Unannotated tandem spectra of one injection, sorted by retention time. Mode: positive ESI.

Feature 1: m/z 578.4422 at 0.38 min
56.9718 (5), 63.0551 (5), 133.9858 (5), 164.9206 (31), 176.0657 (100), 180.8951 (7), 198.9796 (6), 226.0458 (22), 263.9167 (7), 268.0559 (21), 273.7016 (6), 293.3246 (5), 327.9859 (7), 447.9154 (7), 481.8205 (7)

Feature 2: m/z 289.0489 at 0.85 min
56.9652 (6), 84.9596 (6), 174.0225 (5), 192.0332 (11), 215.0494 (10), 217.0651 (20), 235.0755 (11), 243.0432 (8), 261.0544 (100), 262.0584 (5), 279.0647 (40)

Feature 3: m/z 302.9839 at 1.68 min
102.0915 (5), 205.0171 (20), 223.0278 (100), 224.0309 (4), 241.0384 (46), 302.9841 (42)

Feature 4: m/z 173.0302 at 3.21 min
99.0033 (9), 122.0193 (60), 125.9609 (4), 130.9664 (6), 132.0036 (18), 148.9771 (17), 149.9406 (5), 150.0143 (100)

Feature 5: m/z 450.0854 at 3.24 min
104.9130 (5), 149.0598 (23), 153.0182 (11), 228.0476 (86), 273.0748 (54), 274.0526 (100), 274.0791 (18), 275.0920 (12)

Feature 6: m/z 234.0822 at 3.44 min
84.9596 (9), 117.9978 (5), 158.0600 (24), 160.0757 (8), 174.0552 (27), 188.0707 (73), 189.0735 (6), 210.9504 (16), 228.9621 (8), 234.0819 (100)

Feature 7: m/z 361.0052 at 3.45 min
129.0162 (10), 160.9477 (10), 197.2514 (13), 213.0079 (10), 248.7464 (12), 265.0837 (94), 281.0787 (15), 299.0574 (100), 317.0692 (70), 361.0072 (71)

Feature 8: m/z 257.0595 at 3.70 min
56.9653 (6), 140.0682 (19), 193.0169 (8), 211.0278 (100), 229.0385 (48), 234.0434 (6)

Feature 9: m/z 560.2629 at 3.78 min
58.0589 (2), 126.0219 (14), 140.0682 (8), 158.8173 (2), 270.7950 (2), 434.7125 (3), 560.2626 (100)

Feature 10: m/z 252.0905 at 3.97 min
56.9652 (5), 203.0956 (23), 210.9504 (11), 221.1061 (13), 229.0745 (35), 247.0851 (100)

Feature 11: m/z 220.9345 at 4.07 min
90.9766 (100), 121.0650 (11), 174.9849 (10), 198.0014 (7)

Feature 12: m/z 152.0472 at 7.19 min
58.0656 (20), 59.0734 (32), 87.0042 (7), 88.0043 (54), 88.0233 (7), 89.0021 (8), 97.0096 (42), 98.0071 (7), 100.0142 (10), 100.0240 (7), 105.0033 (5), 109.0193 (4), 111.0204 (9), 115.9641 (12), 128.0195 (12), 133.9750 (7), 138.9799 (7), 152.0474 (100)

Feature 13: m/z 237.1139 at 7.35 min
56.9654 (5), 57.9578 (4), 81.0702 (7), 85.9679 (5), 90.9765 (7), 126.0654 (5), 131.0016 (5), 149.0123 (29), 154.9664 (6), 158.8267 (5), 167.0228 (9), 172.9775 (22), 190.9881 (8), 197.1199 (6), 237.1141 (100)

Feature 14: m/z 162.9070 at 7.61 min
105.0339 (100), 107.0858 (56), 122.0713 (73), 135.0919 (48), 145.0762 (53), 149.1034 (43)

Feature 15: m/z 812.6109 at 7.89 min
86.0965 (16), 124.9999 (5), 146.9818 (16), 184.0734 (100)

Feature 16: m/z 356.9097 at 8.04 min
60.0350 (4), 90.9767 (100), 147.0703 (5), 148.9485 (5), 220.9350 (69), 288.9232 (25)

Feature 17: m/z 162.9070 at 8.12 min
51.9079 (44), 52.0523 (39), 60.0813 (60), 91.9242 (100), 105.0337 (79), 122.0716 (59), 140.1169 (53)

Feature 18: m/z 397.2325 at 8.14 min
184.0738 (10), 325.2114 (78), 326.2141 (9), 397.2327 (100)

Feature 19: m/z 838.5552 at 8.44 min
86.0965 (21), 124.9998 (5), 146.9819 (11), 184.0735 (100)

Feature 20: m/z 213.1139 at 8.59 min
88.0757 (13), 213.1136 (100)

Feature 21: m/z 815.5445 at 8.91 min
86.0965 (14), 124.9999 (4), 146.9819 (5), 184.0734 (100), 185.0770 (12)
